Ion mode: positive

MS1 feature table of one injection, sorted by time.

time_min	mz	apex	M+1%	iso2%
4.00	889.135	6.3e3	-	-
4.00	763.156	5.2e3	-	-
4.01	810.600	6.1e3	-	-
4.01	691.112	6.0e3	-	-
4.01	723.526	5.2e3	-	-
4.01	713.958	5.1e3	-	-
4.01	941.441	4.1e3	-	-
4.01	194.156	7.6e3	-	-
4.01	231.908	7.0e3	-	-
4.02	992.523	9.9e3	-	-
4.02	559.371	6.0e3	-	-
4.02	802.419	4.5e3	-	-
4.03	882.577	1.8e4	-	-
4.03	722.433	9.8e3	-	-
4.03	847.950	3.9e3	-	-
4.03	882.468	2.2e4	-	-
4.03	992.834	8.7e3	-	-
4.04	836.182	2.1e4	-	-
4.04	732.451	8.6e3	-	-
4.04	723.050	4.4e3	-	-
4.04	893.532	2.7e3	-	-
4.05	239.966	6.0e3	-	-
4.05	717.461	2.9e3	-	-
4.05	236.999	2.7e3	-	-
4.06	657.233	4.0e3	-	-
4.07	787.598	5.1e3	-	-
4.07	798.316	4.1e3	-	-
4.08	794.425	1.1e4	-	-
4.08	836.290	9.9e3	-	-
4.08	658.788	7.6e3	-	-
4.08	846.951	6.9e3	83	-
4.08	846.778	5.5e3	105	-
4.08	889.190	4.7e3	-	-
4.08	847.451	3.9e3	-	-
4.08	830.536	8.1e3	-	-
4.08	946.562	5.2e3	-	-
4.08	723.192	5.1e3	-	-
4.08	810.594	4.5e3	-	-
4.08	512.196	2.8e3	-	-
4.09	726.439	1.6e4	38	-
4.09	704.457	1.4e4	42	-
4.09	829.830	5.7e3	-	-
4.09	891.463	4.4e3	-	-
4.09	837.393	4.1e3	-	-
4.09	528.354	3.7e3	-	-
4.09	781.563	1.3e4	-	-
4.09	724.425	7.1e3	-	-
4.09	834.292	3.1e3	-	-
4.10	889.027	4.2e3	-	-
4.10	936.560	4.1e3	-	-
4.10	774.844	3.1e3	-	-
4.10	257.979	3.0e3	-	-
4.11	836.183	9.6e3	-	-
4.11	832.592	5.6e3	-	-
4.11	857.841	5.3e3	-	-
4.12	756.642	8.4e3	-	-
4.12	757.557	5.1e3	-	-
4.13	757.451	9.3e3	-	-
4.13	797.215	8.7e3	-	-
4.13	296.119	3.1e3	-	-
4.13	299.111	4.4e3	-	-
4.13	788.620	3.8e3	-	-
4.14	770.468	6.6e3	-	-
4.14	590.390	6.0e3	-	-
4.14	992.468	4.9e3	-	-
4.14	378.715	4.0e3	-	-
4.14	740.731	3.6e3	-	-
4.14	739.967	3.2e3	-	-
4.14	782.564	7.4e3	-	-
4.14	933.722	6.0e3	-	-
4.14	886.788	4.7e3	-	-
4.15	688.502	6.4e3	-	-
4.15	934.015	5.3e3	-	-
4.15	800.273	4.0e3	-	-
4.15	702.472	3.4e3	-	-
4.15	787.611	3.4e3	-	-
4.16	946.317	5.2e3	-	-
4.16	760.406	3.4e3	-	-
4.16	836.020	7.4e3	-	-
4.16	658.745	4.2e3	-	-
4.17	722.467	8.5e3	-	-
4.17	698.448	5.9e3	-	-
4.17	482.309	3.3e3	-	-
4.17	882.469	7.8e3	-	-
4.17	500.322	5.5e3	-	-
4.17	684.430	3.4e3	-	-
4.17	787.601	3.4e3	-	-
4.18	841.446	8.8e3	-	-
4.18	836.233	6.4e3	-	-
4.18	794.424	5.6e3	-	-
4.18	983.958	3.0e3	-	-
4.18	932.892	2.7e3	-	-
4.18	732.453	1.1e4	34	-
4.18	890.827	6.3e3	-	-
4.19	836.124	6.6e3	-	-
4.19	784.580	4.1e3	-	-
4.19	832.577	3.4e3	-	-
4.19	393.227	3.2e3	-	-
4.20	257.975	3.4e3	-	-
4.20	946.377	5.0e3	-	-
